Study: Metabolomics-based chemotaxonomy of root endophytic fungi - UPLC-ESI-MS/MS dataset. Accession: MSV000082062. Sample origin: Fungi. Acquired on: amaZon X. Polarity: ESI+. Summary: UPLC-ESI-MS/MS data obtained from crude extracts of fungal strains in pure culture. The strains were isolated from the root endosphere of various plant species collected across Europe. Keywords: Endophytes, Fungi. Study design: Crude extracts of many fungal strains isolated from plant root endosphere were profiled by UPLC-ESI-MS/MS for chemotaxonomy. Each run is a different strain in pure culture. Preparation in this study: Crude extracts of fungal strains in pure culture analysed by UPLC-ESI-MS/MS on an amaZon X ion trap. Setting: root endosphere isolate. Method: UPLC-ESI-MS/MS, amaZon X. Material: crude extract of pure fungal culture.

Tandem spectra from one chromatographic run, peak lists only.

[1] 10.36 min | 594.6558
{"msms": {"235.082": 310, "236.038": 80, "253.094": 81, "336.141": 82, "346.076": 324, "347.112": 115, "354.030": 95, "364.108": 312, "365.067": 98, "372.083": 242, "382.178": 434, "383.211": 85, "390.077": 578, "391.052": 158, "408.153": 106, "420.160": 74, "508.305": 77, "520.224": 111, "536.181": 258, "538.233": 289, "550.283": 96, "558.291": 97, "564.282": 150, "566.247": 257, "567.259": 75, "576.224": 1000, "577.257": 527, "578.208": 198}}

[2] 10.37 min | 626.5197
{"msms": {"267.139": 519, "269.097": 151, "285.132": 169, "346.104": 117, "360.175": 121, "364.112": 135, "378.073": 138, "382.140": 472, "396.091": 279, "404.095": 131, "422.144": 420, "423.081": 112, "452.187": 135, "540.258": 441, "552.217": 355, "553.254": 78, "568.238": 256, "576.300": 92, "582.292": 103, "593.336": 109, "594.246": 1000, "595.185": 398, "596.231": 152, "598.293": 285, "607.090": 77, "608.257": 604, "609.227": 171, "610.243": 177}}

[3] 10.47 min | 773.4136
{"msms": {"413.115": 255, "414.106": 134, "415.144": 89, "580.150": 95, "581.138": 66, "596.126": 159, "597.198": 67, "598.198": 120, "599.089": 61, "609.115": 658, "610.099": 471, "611.112": 76, "624.160": 83, "648.214": 57, "712.201": 85, "713.313": 135, "714.319": 84, "724.257": 166, "725.258": 200, "726.272": 74, "729.272": 85, "741.369": 79, "742.286": 1000, "743.237": 578, "744.242": 179, "754.308": 290, "755.281": 438, "756.244": 142}}

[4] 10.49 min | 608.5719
{"msms": {"249.057": 94, "342.213": 565, "343.239": 95, "360.191": 847, "361.238": 133, "394.166": 106, "432.177": 96, "496.315": 79, "520.203": 517, "521.217": 216, "522.221": 98, "532.197": 165, "533.216": 99, "537.247": 89, "550.183": 91, "558.239": 89, "565.172": 147, "572.255": 166, "573.288": 100, "574.176": 91, "576.222": 617, "577.186": 144, "578.158": 192, "580.255": 191, "589.275": 127, "590.243": 1000, "591.209": 468, "592.178": 164}}

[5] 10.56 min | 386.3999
{"msms": {"112.143": 12, "119.089": 13, "156.052": 22, "168.094": 21, "175.139": 280, "176.147": 25, "182.040": 41, "196.111": 21, "201.162": 21, "212.065": 69, "213.167": 31, "274.184": 14, "281.147": 19, "300.174": 16, "302.149": 14, "306.168": 17, "312.191": 21, "314.184": 28, "318.131": 12, "324.268": 28, "325.110": 19, "338.109": 13, "340.159": 13, "342.181": 24, "356.195": 24, "358.194": 67, "368.165": 1000, "369.166": 198}}

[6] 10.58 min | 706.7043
{"msms": {"232.047": 71, "350.209": 158, "364.221": 183, "365.216": 66, "366.161": 397, "367.158": 124, "380.189": 207, "381.126": 69, "384.208": 67, "461.277": 58, "463.193": 54, "479.220": 336, "480.254": 135, "481.259": 54, "493.190": 85, "507.161": 66, "561.174": 49, "592.309": 467, "593.252": 1000, "594.239": 343, "595.310": 150, "606.242": 85, "671.346": 58, "676.294": 95, "687.187": 53, "688.241": 235, "689.391": 110, "690.348": 123}}

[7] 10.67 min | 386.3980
{"msms": {"145.090": 13, "152.071": 15, "168.032": 33, "175.122": 266, "176.113": 21, "182.036": 30, "192.116": 13, "196.127": 13, "201.116": 18, "212.038": 59, "213.104": 22, "231.206": 12, "274.153": 13, "281.095": 23, "300.081": 15, "306.171": 12, "314.077": 18, "324.101": 33, "325.151": 28, "326.246": 13, "327.172": 12, "340.110": 16, "342.149": 19, "356.155": 16, "358.192": 68, "359.214": 12, "368.189": 1000, "369.225": 256}}

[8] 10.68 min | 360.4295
{"msms": {"119.115": 19, "130.065": 65, "147.189": 18, "156.049": 33, "163.111": 24, "170.069": 57, "175.147": 302, "176.104": 51, "177.146": 87, "184.098": 20, "186.067": 117, "187.119": 21, "189.161": 23, "201.126": 21, "203.179": 31, "205.100": 34, "231.157": 35, "276.078": 22, "288.164": 26, "290.130": 21, "300.083": 19, "301.172": 55, "314.159": 219, "315.172": 43, "332.184": 373, "333.171": 70, "342.170": 1000, "343.187": 246}}

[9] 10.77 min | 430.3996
{"msms": {"168.088": 51, "175.139": 155, "176.184": 25, "194.058": 78, "200.071": 42, "212.010": 67, "213.191": 39, "224.059": 83, "226.072": 54, "244.040": 81, "274.133": 24, "324.180": 28, "325.187": 19, "342.223": 65, "343.126": 32, "346.153": 26, "370.241": 168, "371.229": 53, "380.209": 754, "381.179": 233, "382.229": 24, "398.178": 1000, "399.164": 244, "400.204": 27, "402.242": 43, "410.227": 26, "412.201": 982, "413.214": 235}}

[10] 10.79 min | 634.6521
{"msms": {"218.031": 70, "291.163": 83, "299.101": 72, "308.103": 377, "309.039": 81, "322.139": 161, "326.113": 84, "336.144": 480, "337.163": 137, "350.173": 103, "364.227": 86, "407.151": 99, "421.196": 391, "422.241": 150, "435.204": 96, "449.196": 161, "477.296": 121, "491.250": 63, "521.232": 1000, "522.273": 203, "529.370": 67, "549.265": 609, "550.169": 118, "550.373": 79, "601.251": 67, "616.068": 80, "617.353": 809, "618.270": 261}}

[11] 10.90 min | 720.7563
{"msms": {"226.217": 12, "232.136": 138, "233.152": 17, "248.105": 25, "250.114": 27, "266.074": 34, "350.115": 25, "363.283": 18, "364.203": 385, "365.210": 107, "366.124": 13, "380.181": 853, "381.188": 213, "382.241": 50, "398.212": 48, "399.171": 22, "475.274": 21, "477.245": 101, "493.249": 242, "494.243": 49, "495.271": 28, "577.313": 27, "606.203": 17, "607.266": 1000, "608.250": 190, "609.258": 50, "690.382": 20, "701.230": 16}}

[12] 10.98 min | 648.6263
{"msms": {"218.064": 72, "250.101": 37, "308.143": 38, "322.154": 297, "336.155": 339, "337.155": 57, "340.195": 40, "350.143": 259, "351.143": 52, "354.249": 46, "363.043": 44, "368.141": 34, "421.194": 70, "435.246": 410, "436.225": 103, "437.243": 37, "449.211": 83, "450.231": 40, "463.200": 422, "464.239": 109, "465.199": 46, "535.243": 1000, "536.239": 244, "537.179": 44, "549.222": 227, "550.349": 43, "563.199": 220, "564.306": 66}}

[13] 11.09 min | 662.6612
{"msms": {"196.089": 12, "218.149": 92, "219.117": 17, "236.066": 59, "254.153": 16, "336.169": 930, "337.156": 210, "338.084": 37, "354.164": 59, "355.108": 29, "449.224": 335, "450.134": 38, "467.195": 15, "468.242": 21, "549.260": 1000, "550.267": 262, "551.240": 29, "562.351": 20}}

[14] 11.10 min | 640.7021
{"msms": {"186.014": 17, "196.108": 1000, "197.096": 61, "214.090": 552, "215.085": 45, "268.170": 15, "314.104": 29, "315.096": 18, "315.238": 10, "398.353": 15, "398.683": 19, "414.183": 20, "427.244": 211, "428.266": 52, "429.086": 19, "445.263": 23, "499.275": 35, "512.301": 16, "513.377": 16, "527.217": 380, "528.247": 133, "529.264": 22, "611.960": 12, "612.315": 105, "613.182": 27, "613.373": 19, "622.285": 43, "623.334": 12}}

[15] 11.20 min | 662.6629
{"msms": {"196.071": 20, "218.073": 163, "236.110": 22, "254.078": 20, "296.189": 14, "336.170": 872, "337.156": 131, "338.145": 35, "354.148": 82, "355.090": 13, "355.240": 11, "421.220": 18, "449.204": 297, "450.200": 57, "451.317": 10, "467.265": 22, "549.250": 1000, "550.261": 222, "551.248": 49, "562.216": 25, "564.301": 11}}

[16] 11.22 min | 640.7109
{"msms": {"186.127": 76, "187.113": 23, "196.126": 1000, "197.099": 94, "210.208": 15, "213.773": 16, "214.100": 556, "215.123": 61, "228.120": 13, "268.117": 21, "314.064": 45, "315.177": 25, "345.179": 15, "399.109": 13, "414.146": 20, "414.321": 11, "415.230": 14, "427.254": 404, "428.284": 86, "428.999": 12, "445.117": 38, "512.296": 22, "527.250": 429, "528.267": 126, "529.237": 32, "612.281": 166, "613.323": 35}}

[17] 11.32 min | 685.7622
{"msms": {"196.136": 130, "197.124": 29, "214.123": 57, "399.111": 11, "427.272": 43, "428.270": 12, "445.346": 13, "527.292": 16, "612.381": 30, "613.327": 23, "639.705": 13, "640.322": 1000, "641.295": 287, "642.238": 43, "666.742": 10}}

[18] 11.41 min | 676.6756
{"msms": {"196.181": 11, "218.113": 96, "232.073": 30, "236.008": 21, "336.109": 368, "337.178": 62, "338.218": 13, "350.153": 751, "351.139": 135, "352.211": 14, "354.130": 39, "368.173": 63, "449.248": 106, "450.207": 40, "463.218": 196, "464.255": 44, "563.273": 1000, "564.208": 263, "565.272": 33, "576.410": 18, "577.273": 19}}

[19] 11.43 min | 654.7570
{"msms": {"186.197": 90, "196.125": 1000, "197.068": 68, "200.146": 62, "210.114": 581, "211.132": 121, "213.796": 43, "214.121": 726, "215.065": 42, "228.149": 393, "229.135": 50, "268.167": 41, "283.098": 34, "328.106": 89, "345.221": 42, "359.221": 40, "427.201": 106, "441.237": 375, "442.226": 135, "459.220": 124, "461.074": 36, "540.873": 45, "541.243": 472, "542.211": 100, "542.345": 35, "625.681": 34, "626.286": 256, "627.327": 112}}

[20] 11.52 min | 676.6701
{"msms": {"218.135": 74, "219.113": 15, "232.068": 51, "236.103": 20, "250.154": 26, "336.147": 297, "337.210": 39, "350.161": 712, "351.157": 92, "352.174": 20, "354.114": 43, "368.146": 51, "449.205": 81, "450.229": 13, "463.242": 209, "464.277": 35, "481.167": 10, "563.259": 1000, "564.270": 224, "565.238": 26, "632.209": 11}}

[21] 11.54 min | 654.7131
{"msms": {"186.046": 42, "196.079": 1000, "197.096": 95, "200.158": 24, "210.118": 685, "211.222": 48, "214.089": 440, "215.179": 70, "228.150": 237, "268.210": 34, "282.193": 18, "299.098": 22, "328.166": 92, "359.053": 15, "427.266": 110, "428.163": 30, "441.248": 296, "442.260": 116, "444.750": 16, "459.027": 32, "459.243": 23, "526.280": 24, "541.287": 764, "542.237": 165, "543.335": 32, "626.275": 169, "627.073": 38, "636.297": 22}}

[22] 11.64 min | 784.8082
{"msms": {"234.074": 131, "235.063": 20, "244.107": 384, "245.150": 50, "262.109": 1000, "263.110": 113, "280.067": 31, "362.125": 156, "363.120": 38, "441.192": 67, "494.033": 14, "495.144": 58, "504.836": 14, "522.498": 11, "523.204": 236, "524.173": 58, "540.196": 17, "540.674": 19, "541.227": 140, "541.981": 25, "623.224": 85, "624.154": 38, "656.278": 15, "657.352": 26, "756.356": 103, "757.114": 30, "757.352": 19, "766.250": 38}}

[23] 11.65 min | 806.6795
{"msms": {"266.089": 146, "267.055": 22, "284.084": 43, "285.094": 11, "302.171": 10, "384.142": 875, "385.145": 230, "386.097": 38, "402.147": 69, "455.116": 10, "545.214": 315, "546.173": 76, "563.210": 11, "564.287": 13, "645.270": 1000, "646.267": 289, "647.228": 43, "787.267": 38}}

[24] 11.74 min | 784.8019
{"msms": {"234.096": 142, "236.178": 15, "244.098": 517, "245.144": 105, "262.080": 1000, "263.118": 93, "280.097": 46, "362.137": 126, "363.133": 33, "441.144": 36, "494.762": 33, "495.138": 42, "523.212": 269, "524.276": 93, "540.311": 15, "540.496": 20, "541.114": 175, "541.800": 13, "542.202": 27, "623.219": 115, "624.227": 27, "647.710": 13, "657.269": 14, "737.991": 14, "739.217": 35, "751.391": 20, "756.342": 113, "766.235": 18}}

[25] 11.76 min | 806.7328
{"msms": {"266.038": 111, "267.046": 24, "284.116": 68, "384.139": 812, "385.165": 227, "386.147": 38, "402.166": 32, "403.240": 16, "545.233": 332, "546.161": 94, "547.199": 29, "563.244": 17, "564.159": 14, "645.240": 1000, "646.223": 274, "647.230": 36, "668.179": 13, "786.382": 12, "787.221": 15, "788.368": 12}}

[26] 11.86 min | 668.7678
{"msms": {"186.045": 20, "196.111": 373, "197.143": 25, "200.031": 78, "210.128": 1000, "211.126": 155, "214.061": 166, "215.131": 22, "224.119": 31, "228.150": 494, "229.088": 43, "268.016": 20, "328.161": 46, "412.752": 31, "427.303": 21, "441.226": 215, "442.237": 80, "455.277": 102, "456.086": 26, "459.206": 35, "473.223": 24, "555.284": 649, "556.310": 206, "557.325": 27, "639.856": 45, "640.271": 208, "641.199": 44, "642.187": 47}}

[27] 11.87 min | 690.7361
{"msms": {"218.076": 26, "232.119": 101, "233.172": 20, "236.094": 26, "250.156": 23, "251.021": 12, "268.129": 10, "350.153": 695, "351.164": 155, "352.211": 31, "364.199": 382, "365.188": 66, "366.161": 25, "368.125": 60, "369.184": 22, "382.172": 29, "463.227": 204, "464.306": 56, "477.280": 106, "478.255": 20, "481.302": 13, "577.273": 1000, "578.270": 210, "579.287": 46, "646.371": 13}}

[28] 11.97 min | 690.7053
{"msms": {"210.083": 10, "218.106": 21, "232.122": 87, "233.126": 25, "236.080": 10, "250.153": 21, "350.169": 763, "351.190": 147, "352.168": 18, "364.166": 366, "365.179": 56, "366.173": 11, "368.193": 78, "369.166": 12, "382.181": 37, "463.254": 225, "464.297": 48, "477.335": 60, "478.301": 25, "481.234": 38, "577.282": 1000, "578.218": 192, "579.219": 44}}

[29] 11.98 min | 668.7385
{"msms": {"186.137": 42, "196.097": 430, "197.117": 28, "200.135": 71, "210.116": 1000, "211.127": 135, "214.090": 277, "215.128": 38, "228.107": 401, "229.139": 86, "282.097": 22, "328.204": 31, "342.128": 22, "343.209": 19, "413.226": 19, "441.236": 225, "442.147": 35, "442.297": 22, "455.230": 127, "456.252": 35, "459.201": 20, "473.018": 32, "554.780": 19, "555.270": 472, "556.265": 185, "639.588": 30, "640.334": 218, "641.325": 86}}

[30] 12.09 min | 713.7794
{"msms": {"196.122": 17, "210.153": 116, "211.129": 18, "214.085": 20, "228.122": 45, "441.266": 16, "455.328": 14, "459.149": 19, "555.260": 36, "556.341": 12, "640.416": 25, "641.311": 19, "667.779": 19, "668.381": 1000, "669.304": 330, "670.329": 28, "690.821": 10}}

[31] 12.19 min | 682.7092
{"msms": {"196.111": 18, "200.100": 101, "210.123": 1000, "211.126": 128, "212.084": 21, "224.146": 16, "228.116": 573, "229.064": 51, "242.104": 27, "282.096": 23, "342.168": 43, "360.241": 30, "426.348": 20, "427.262": 12, "454.788": 11, "455.282": 191, "456.242": 68, "457.214": 11, "472.981": 47, "473.363": 20, "540.347": 11, "569.306": 335, "570.312": 104, "653.772": 11, "654.391": 166, "655.391": 78}}

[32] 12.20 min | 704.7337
{"msms": {"204.205": 15, "232.116": 110, "233.179": 11, "250.101": 34, "350.235": 17, "363.712": 10, "364.189": 1000, "365.211": 211, "366.214": 30, "382.164": 105, "397.119": 10, "477.238": 251, "478.229": 72, "495.284": 22, "578.325": 10, "591.292": 821, "592.263": 194, "593.301": 25}}

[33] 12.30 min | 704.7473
{"msms": {"210.092": 35, "232.081": 118, "233.069": 12, "250.103": 40, "280.178": 14, "350.994": 12, "364.178": 892, "365.187": 181, "366.168": 22, "382.143": 72, "477.280": 273, "478.298": 56, "495.254": 27, "591.295": 1000, "592.275": 231, "593.309": 22, "660.280": 13}}

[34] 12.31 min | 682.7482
{"msms": {"200.903": 16, "210.068": 1000, "211.112": 120, "228.145": 632, "229.053": 53, "282.175": 24, "341.854": 14, "342.162": 55, "437.308": 20, "455.180": 193, "456.184": 82, "457.250": 14, "472.990": 31, "473.230": 16, "487.310": 25, "541.227": 12, "569.311": 277, "570.265": 88, "571.312": 44, "653.892": 31, "654.368": 132, "654.961": 11, "655.469": 27}}

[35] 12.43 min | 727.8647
{"msms": {"210.116": 140, "211.183": 14, "228.141": 77, "455.249": 38, "456.276": 16, "473.188": 27, "569.299": 43, "570.293": 21, "654.210": 14, "681.864": 32, "682.393": 1000, "683.378": 283, "684.373": 56, "703.912": 10}}

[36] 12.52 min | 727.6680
{"msms": {"210.130": 112, "211.124": 17, "228.126": 76, "229.087": 11, "435.328": 36, "436.324": 17, "453.279": 37, "454.343": 15, "455.296": 33, "472.862": 23, "473.231": 14, "569.377": 33, "570.249": 10, "653.908": 11, "654.486": 33, "655.375": 14, "682.346": 1000, "683.352": 328, "684.348": 12}}

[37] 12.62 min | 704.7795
{"msms": {"210.151": 16, "232.094": 104, "233.159": 21, "250.100": 40, "364.191": 1000, "365.173": 210, "366.175": 33, "382.214": 104, "383.213": 13, "395.180": 12, "477.304": 303, "478.288": 79, "479.299": 28, "495.171": 31, "505.235": 11, "591.302": 923, "592.323": 234, "593.350": 36, "660.408": 11}}

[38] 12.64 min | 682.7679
{"msms": {"200.074": 23, "210.142": 1000, "211.121": 95, "222.959": 11, "228.109": 602, "229.231": 42, "282.016": 11, "282.210": 23, "342.231": 50, "359.189": 37, "426.840": 15, "427.199": 14, "438.055": 14, "454.679": 13, "455.237": 286, "456.226": 47, "473.108": 51, "473.215": 11, "474.135": 11, "541.335": 41, "569.288": 374, "570.288": 114, "571.216": 23, "654.365": 172, "655.338": 43}}

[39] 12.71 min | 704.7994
{"msms": {"210.238": 13, "232.107": 132, "233.091": 22, "250.130": 37, "350.179": 18, "364.192": 1000, "365.187": 233, "366.226": 41, "382.173": 80, "383.192": 10, "477.296": 308, "478.276": 78, "479.293": 19, "495.399": 16, "505.204": 13, "591.320": 973, "592.280": 264, "593.309": 26, "660.254": 11}}

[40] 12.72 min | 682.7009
{"msms": {"199.990": 37, "200.144": 13, "210.139": 1000, "211.176": 86, "224.082": 13, "228.112": 533, "229.105": 64, "246.139": 34, "282.234": 14, "283.240": 13, "342.169": 51, "343.230": 18, "360.261": 18, "426.918": 20, "427.154": 16, "437.210": 11, "455.243": 321, "456.345": 35, "472.968": 29, "473.274": 22, "544.178": 20, "569.297": 465, "570.289": 104, "595.255": 22, "607.429": 10, "654.355": 224, "655.319": 35, "665.236": 19}}

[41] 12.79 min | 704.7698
{"msms": {"210.145": 17, "232.140": 155, "233.172": 26, "250.174": 52, "350.065": 11, "364.203": 1000, "365.203": 210, "366.166": 34, "381.272": 13, "382.198": 77, "383.174": 21, "477.318": 323, "478.235": 58, "495.237": 24, "591.301": 895, "592.276": 248, "593.318": 66, "604.266": 17, "684.374": 19, "685.391": 13}}

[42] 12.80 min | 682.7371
{"msms": {"199.948": 28, "200.124": 29, "210.118": 1000, "211.108": 98, "224.180": 15, "228.119": 564, "229.132": 31, "242.089": 15, "282.108": 26, "342.104": 43, "343.264": 11, "360.148": 24, "427.160": 14, "455.288": 253, "456.292": 97, "456.995": 12, "472.909": 19, "473.207": 24, "540.414": 22, "568.903": 22, "569.306": 258, "570.325": 118, "654.426": 115, "655.402": 43, "664.425": 14, "665.163": 17, "676.378": 12, "677.346": 15}}

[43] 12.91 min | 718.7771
{"msms": {"210.118": 18, "232.138": 119, "233.101": 22, "246.139": 57, "247.137": 13, "250.114": 32, "264.175": 32, "350.170": 19, "364.216": 1000, "365.219": 196, "366.187": 21, "378.218": 484, "379.227": 100, "382.231": 47, "396.195": 36, "477.281": 167, "478.307": 35, "491.303": 306, "492.247": 65, "493.190": 12, "495.258": 12, "509.301": 23, "591.306": 517, "592.288": 129, "593.355": 18, "605.305": 894, "606.306": 210, "607.315": 57}}

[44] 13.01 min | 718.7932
{"msms": {"232.128": 103, "233.097": 16, "246.163": 28, "250.137": 34, "264.179": 21, "350.197": 17, "364.195": 1000, "365.221": 222, "366.250": 32, "378.213": 457, "379.235": 107, "382.184": 54, "383.172": 16, "395.219": 12, "396.222": 46, "477.265": 144, "478.242": 33, "491.276": 366, "492.277": 89, "493.297": 12, "509.319": 14, "591.317": 467, "592.284": 97, "593.267": 15, "605.308": 892, "606.276": 225, "607.104": 16, "607.386": 36}}

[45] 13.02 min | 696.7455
{"msms": {"200.151": 60, "210.162": 1000, "211.174": 117, "214.103": 67, "224.145": 635, "225.122": 61, "228.094": 589, "229.205": 17, "242.142": 227, "243.184": 51, "342.188": 31, "356.253": 34, "373.238": 33, "441.213": 18, "455.279": 56, "456.220": 26, "469.292": 273, "470.316": 31, "473.166": 51, "487.109": 45, "488.186": 21, "556.286": 17, "569.275": 39, "583.323": 399, "584.282": 177, "668.379": 192, "669.400": 76, "691.428": 19}}

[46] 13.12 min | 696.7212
{"msms": {"200.127": 64, "201.041": 29, "210.132": 871, "211.061": 92, "214.055": 50, "224.115": 1000, "225.186": 143, "228.096": 658, "229.120": 56, "242.137": 325, "243.196": 57, "246.144": 28, "296.102": 35, "342.188": 100, "356.185": 41, "455.316": 105, "456.164": 37, "469.292": 238, "470.225": 94, "473.222": 106, "487.259": 24, "569.302": 150, "570.311": 42, "583.335": 486, "584.304": 173, "668.400": 266, "669.384": 38, "691.394": 34}}

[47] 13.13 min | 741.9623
{"msms": {"210.144": 89, "211.099": 13, "224.163": 111, "225.131": 19, "228.133": 67, "242.130": 21, "455.301": 13, "469.259": 19, "473.203": 15, "487.131": 25, "569.332": 13, "583.375": 20, "584.502": 10, "668.387": 27, "695.742": 11, "696.383": 1000, "697.311": 260, "698.370": 55}}

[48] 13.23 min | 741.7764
{"msms": {"210.126": 113, "224.164": 140, "225.165": 24, "228.113": 61, "242.120": 43, "469.338": 36, "488.132": 12, "569.271": 14, "583.381": 15, "668.449": 20, "695.613": 17, "696.405": 1000, "697.374": 247}}

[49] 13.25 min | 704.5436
{"msms": {"232.152": 80, "250.142": 24, "315.241": 24, "324.201": 58, "325.233": 57, "342.220": 143, "343.199": 180, "361.166": 40, "364.192": 665, "365.173": 176, "382.224": 28, "410.216": 35, "454.266": 29, "477.299": 135, "478.273": 27, "510.222": 29, "511.222": 21, "577.336": 21, "591.325": 533, "592.298": 115, "593.327": 23, "666.358": 265, "667.341": 63, "683.432": 18, "684.342": 1000, "685.298": 351, "686.422": 30, "696.512": 18}}

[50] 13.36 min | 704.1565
{"msms": {"232.091": 117, "250.161": 36, "324.174": 30, "342.178": 59, "343.164": 83, "344.194": 18, "345.140": 20, "361.251": 24, "364.193": 1000, "365.195": 206, "366.167": 26, "382.185": 63, "410.174": 38, "411.181": 22, "454.247": 23, "477.265": 218, "478.246": 33, "479.215": 15, "495.177": 25, "591.300": 809, "592.272": 133, "593.219": 27, "666.334": 103, "667.340": 21, "683.275": 40, "684.313": 426, "685.323": 123, "686.276": 16}}

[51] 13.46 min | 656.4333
{"msms": {"195.056": 17, "196.152": 13, "210.170": 18, "214.109": 12, "232.137": 14, "305.936": 11, "324.083": 19, "325.014": 14, "335.107": 22, "339.120": 14, "348.174": 12, "351.070": 24, "352.058": 28, "375.084": 16, "378.192": 30, "381.176": 45, "382.184": 13, "392.169": 26, "406.293": 13, "407.120": 12, "408.171": 398, "409.206": 108, "410.148": 1000, "411.155": 171, "424.214": 68, "538.169": 52, "552.255": 11, "640.147": 26}}
